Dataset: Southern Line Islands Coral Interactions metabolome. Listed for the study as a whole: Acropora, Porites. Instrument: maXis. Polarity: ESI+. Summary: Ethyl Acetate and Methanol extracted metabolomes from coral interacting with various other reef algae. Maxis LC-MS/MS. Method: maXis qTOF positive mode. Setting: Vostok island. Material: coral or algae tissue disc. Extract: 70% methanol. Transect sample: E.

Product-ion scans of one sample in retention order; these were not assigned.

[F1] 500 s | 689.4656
mz: [207.1386, 254.1417, 279.1712, 295.1527, 311.1385, 319.1805, 363.1680, 375.8624, 377.3167, 410.4979, 447.3036, 491.7349, 522.3788, 607.4363, 608.4338, 629.4221, 630.4147, 671.4337]
rel_int: [47, 40, 38, 44, 47, 42, 40, 40, 66, 40, 40, 40, 42, 100, 49, 72, 54, 40]

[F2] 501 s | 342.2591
mz: [67.0303, 92.1003, 100.0228, 109.1011, 123.1510, 149.9837, 172.0316, 188.1064, 202.0852, 208.2057, 232.1368, 234.1304, 236.2346, 275.1552, 282.2281, 300.2331, 301.2411, 313.2100]
rel_int: [12, 10, 9, 14, 12, 8, 9, 8, 9, 9, 8, 9, 24, 9, 19, 100, 26, 10]

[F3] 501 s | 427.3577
mz: [95.0402, 125.0200, 125.0578, 142.9052, 148.1102, 150.1252, 151.0753, 158.9677, 167.0712, 175.1470, 176.1065, 216.9753, 241.1320, 295.1626, 301.1683, 318.1685, 373.2009, 425.3026]
rel_int: [30, 34, 45, 33, 31, 37, 31, 29, 61, 33, 50, 32, 30, 31, 37, 100, 34, 34]

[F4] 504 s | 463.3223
mz: [95.0846, 116.9748, 145.1023, 153.0877, 179.0664, 192.0712, 233.1062, 249.1463, 264.1957, 277.1789, 307.1972, 351.1709, 379.7303, 417.3284, 439.3069, 443.3526, 461.3227, 461.3540]
rel_int: [44, 42, 41, 41, 43, 46, 51, 43, 43, 51, 46, 54, 42, 42, 76, 68, 81, 100]

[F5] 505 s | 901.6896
mz: [200.0730, 373.1627, 405.2267, 430.2945, 463.2982, 483.2540, 489.3286, 515.3798, 516.3292, 516.3969, 517.1339, 517.3422, 518.3419, 519.3058, 519.3522, 521.3076, 654.3546, 899.5760]
rel_int: [4, 4, 4, 4, 9, 4, 4, 4, 100, 5, 5, 25, 10, 6, 4, 4, 4, 5]

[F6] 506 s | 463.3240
mz: [167.0685, 191.1100, 193.0797, 207.1385, 239.0531, 294.1662, 309.1775, 333.1665, 336.2398, 337.1894, 337.2223, 351.1741, 352.1776, 377.3223, 431.2393, 443.3453, 461.3312, 461.3535]
rel_int: [16, 17, 27, 16, 25, 16, 19, 21, 16, 16, 17, 100, 35, 17, 19, 32, 21, 27]

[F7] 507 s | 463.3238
mz: [133.1074, 150.0442, 171.0613, 174.0733, 191.0408, 191.1041, 203.8625, 225.0715, 250.1381, 295.1924, 306.2099, 351.1756, 352.1791, 352.2128, 402.9624, 444.3480, 461.3188, 461.3587]
rel_int: [14, 13, 16, 15, 13, 34, 16, 18, 19, 23, 19, 100, 29, 19, 14, 20, 39, 17]

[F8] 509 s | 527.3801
mz: [119.0818, 133.0619, 137.0553, 151.0741, 161.0581, 161.1379, 179.0689, 180.0733, 189.0537, 192.1342, 197.0822, 207.0657, 225.0736, 226.0764, 227.0900, 265.1227, 524.5877, 525.3453]
rel_int: [8, 14, 5, 15, 24, 5, 49, 9, 9, 12, 15, 46, 100, 8, 7, 5, 5, 8]

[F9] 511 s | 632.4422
mz: [251.0889, 269.0976, 278.1563, 295.1925, 313.2066, 403.2036, 460.2645, 463.2332, 464.2365, 502.2835, 515.3354, 520.2870, 572.3909, 575.3541, 576.3589, 595.4485, 629.4070, 630.3986]
rel_int: [83, 55, 22, 45, 28, 31, 42, 68, 30, 20, 35, 21, 37, 100, 40, 26, 30, 41]

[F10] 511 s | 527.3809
mz: [105.0711, 133.0606, 134.0663, 151.0741, 161.0586, 179.0682, 180.0750, 189.0509, 207.0639, 225.0749, 226.0758, 227.0904, 243.0773, 265.1211, 286.3093, 524.3328, 525.3187, 525.3743]
rel_int: [13, 12, 11, 14, 25, 30, 10, 31, 52, 100, 29, 10, 11, 11, 10, 12, 10, 37]

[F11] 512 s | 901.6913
mz: [226.9582, 315.2197, 371.2409, 393.3313, 507.3336, 512.2275, 514.3605, 516.3276, 516.4345, 517.3302, 517.4285, 518.3296, 519.3002, 520.3172, 521.3079, 602.3743, 645.4109, 707.2298]
rel_int: [5, 5, 5, 5, 6, 5, 5, 100, 7, 26, 6, 13, 10, 8, 10, 6, 5, 6]

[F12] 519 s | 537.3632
mz: [107.9697, 167.0632, 193.0421, 204.1329, 207.1342, 213.0754, 219.1028, 236.1240, 237.1334, 254.1386, 263.1584, 276.1183, 278.1444, 295.1260, 296.1510, 423.2032, 535.3224, 535.3900]
rel_int: [22, 19, 19, 64, 24, 41, 19, 37, 19, 60, 26, 31, 37, 20, 23, 44, 100, 46]

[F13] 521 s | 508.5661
mz: [100.0445, 121.1013, 151.1461, 154.1560, 157.1233, 193.1985, 221.1849, 232.1244, 270.3000, 293.1667, 312.3190, 321.1961, 328.2221, 349.7192, 477.2685, 490.4024, 492.5337, 505.3329]
rel_int: [86, 81, 67, 69, 78, 80, 70, 73, 75, 80, 69, 72, 83, 100, 73, 70, 77, 81]

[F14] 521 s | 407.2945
mz: [123.1187, 151.0703, 164.1568, 170.9973, 183.0265, 184.0351, 189.0171, 189.0773, 191.1108, 203.1771, 207.1050, 252.1349, 263.1015, 295.1534, 295.1882, 300.8549, 331.2234, 347.2684]
rel_int: [10, 10, 11, 11, 43, 10, 11, 11, 10, 10, 10, 9, 9, 100, 10, 10, 11, 10]

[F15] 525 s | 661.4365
mz: [146.0988, 161.1351, 234.2301, 271.1345, 281.1359, 293.1285, 303.8327, 365.1305, 367.2749, 377.1782, 508.3342, 541.0191, 578.6178, 613.2037, 625.8713, 640.5359, 658.4042, 659.3969]
rel_int: [79, 75, 62, 84, 69, 63, 66, 75, 69, 66, 67, 64, 70, 77, 75, 62, 100, 64]

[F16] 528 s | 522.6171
mz: [123.0735, 123.1221, 145.1048, 151.1436, 155.0941, 237.1181, 242.1805, 256.2878, 270.3116, 280.1210, 315.2242, 318.1392, 420.3065, 465.1194, 479.2746, 480.2652, 505.3018, 519.4087]
rel_int: [34, 39, 37, 34, 34, 36, 34, 34, 50, 42, 36, 40, 38, 36, 41, 35, 37, 100]

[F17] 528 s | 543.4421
mz: [137.0512, 151.0712, 153.1002, 185.0820, 225.0738, 239.0899, 245.1227, 267.1384, 285.1253, 315.9667, 365.2014, 433.2310, 433.3455, 441.2829, 485.2985, 540.4579, 541.3439, 541.4136]
rel_int: [32, 39, 39, 70, 100, 41, 32, 34, 33, 38, 32, 32, 32, 37, 37, 35, 34, 48]

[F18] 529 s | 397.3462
mz: [112.9563, 137.1325, 157.1055, 163.1475, 164.1736, 167.0655, 187.1461, 196.1223, 206.0995, 213.1509, 253.2787, 303.1983, 311.1376, 345.2332, 349.2236, 361.2653, 368.3133, 395.2010]
rel_int: [100, 74, 83, 87, 72, 83, 80, 78, 76, 93, 87, 81, 80, 78, 87, 83, 78, 80]

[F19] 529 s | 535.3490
mz: [194.0521, 211.0574, 256.2586, 305.2570, 349.1604, 351.2537, 363.1726, 406.3135, 416.2553, 423.1929, 475.2956, 485.8300, 495.2629, 496.2668, 496.3007, 532.4246, 533.3491, 533.3997]
rel_int: [27, 100, 29, 22, 23, 27, 43, 24, 22, 52, 56, 23, 40, 28, 24, 30, 22, 33]

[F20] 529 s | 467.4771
mz: [109.0975, 180.1727, 181.1754, 208.1700, 210.1825, 239.2088, 240.2669, 268.2940, 280.2953, 281.3042, 406.4433, 407.4460, 432.4198, 449.4438, 450.4329, 465.2549, 465.3091, 465.3804]
rel_int: [20, 16, 16, 24, 35, 29, 17, 21, 46, 17, 38, 18, 33, 100, 58, 29, 18, 19]

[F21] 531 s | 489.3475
mz: [165.1577, 185.1142, 186.1217, 222.9056, 265.0804, 266.0784, 285.1494, 331.7698, 333.2397, 357.3619, 377.1985, 377.2630, 378.1926, 431.3522, 460.3739, 487.3107, 487.3391, 487.3751]
rel_int: [6, 24, 7, 6, 100, 11, 7, 8, 7, 6, 35, 11, 11, 10, 8, 10, 11, 11]

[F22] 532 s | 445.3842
mz: [69.8775, 107.0490, 107.0866, 141.1264, 158.9653, 164.1488, 169.0505, 207.1905, 220.1771, 259.2443, 267.1032, 279.1226, 305.2547, 337.1681, 375.2496, 411.3054, 443.3085, 443.3539]
rel_int: [48, 44, 48, 45, 43, 42, 45, 44, 44, 42, 46, 46, 46, 43, 43, 42, 66, 100]

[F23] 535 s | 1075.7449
mz: [242.9184, 380.2469, 463.3056, 543.1893, 544.3171, 544.3616, 549.3389, 550.0999, 550.3438, 551.3515, 552.3637, 565.2817, 609.2342, 626.9041, 635.3637, 636.3804, 637.4282, 991.5619]
rel_int: [7, 7, 7, 7, 7, 7, 100, 6, 38, 36, 11, 7, 7, 8, 9, 9, 7, 8]

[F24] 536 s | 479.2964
mz: [100.1340, 109.1017, 137.1348, 148.1316, 167.1057, 169.0472, 173.0586, 185.1366, 188.1085, 197.0907, 223.1633, 258.2731, 265.1799, 346.2137, 357.3191, 403.2422, 403.3101, 477.3459]
rel_int: [36, 50, 50, 34, 42, 34, 34, 31, 34, 34, 56, 32, 36, 31, 31, 31, 36, 100]

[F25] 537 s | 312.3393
mz: [95.0826, 97.0607, 111.0772, 123.1130, 145.1021, 153.0629, 155.9674, 159.1101, 161.1022, 175.1463, 197.0320, 207.1064, 215.1256, 238.1454, 243.2094, 259.0380, 288.1405, 310.3173]
rel_int: [54, 78, 47, 64, 42, 47, 64, 46, 50, 100, 49, 43, 50, 50, 54, 59, 54, 65]

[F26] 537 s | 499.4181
mz: [123.0379, 173.0742, 177.0866, 186.1127, 223.1022, 226.9494, 231.0849, 253.1423, 254.0108, 275.1641, 415.2730, 441.3296, 441.4073, 443.3455, 462.5035, 483.3806, 496.8576, 497.2694]
rel_int: [65, 70, 66, 58, 100, 69, 60, 65, 64, 77, 65, 68, 64, 61, 65, 64, 61, 69]

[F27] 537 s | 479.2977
mz: [97.0666, 129.0533, 137.0578, 138.0874, 149.1288, 167.1092, 197.0822, 210.0327, 223.0946, 256.1088, 262.2546, 282.3152, 329.6978, 378.2993, 417.2384, 461.3101, 477.3021, 477.3617]
rel_int: [54, 60, 82, 57, 62, 52, 66, 64, 81, 52, 60, 53, 53, 67, 52, 55, 100, 85]

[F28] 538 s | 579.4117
mz: [163.0737, 183.0651, 195.2062, 238.1065, 243.0728, 267.1313, 294.1653, 341.2612, 384.2813, 409.2192, 449.2429, 465.2452, 466.2540, 467.2555, 543.5497, 546.5237, 576.3882, 577.3704]
rel_int: [23, 24, 23, 32, 26, 22, 25, 24, 31, 24, 23, 92, 41, 29, 26, 23, 49, 100]

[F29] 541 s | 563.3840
mz: [179.0665, 197.0814, 215.0895, 226.9514, 230.9978, 241.1141, 241.9236, 259.7568, 348.2134, 391.2036, 430.3386, 451.2301, 503.3307, 504.3453, 560.3922, 560.4271, 561.3869, 561.4309]
rel_int: [84, 87, 46, 64, 31, 31, 31, 29, 30, 44, 32, 40, 100, 38, 40, 36, 36, 40]

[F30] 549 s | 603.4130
mz: [123.0471, 137.0956, 164.9247, 265.1320, 279.1193, 319.1876, 329.2437, 397.2265, 399.2244, 446.2686, 487.4233, 491.2604, 513.4588, 535.3302, 547.2660, 548.2673, 601.4537, 601.4746]
rel_int: [38, 32, 37, 38, 35, 61, 42, 39, 41, 35, 33, 74, 48, 35, 100, 41, 82, 88]
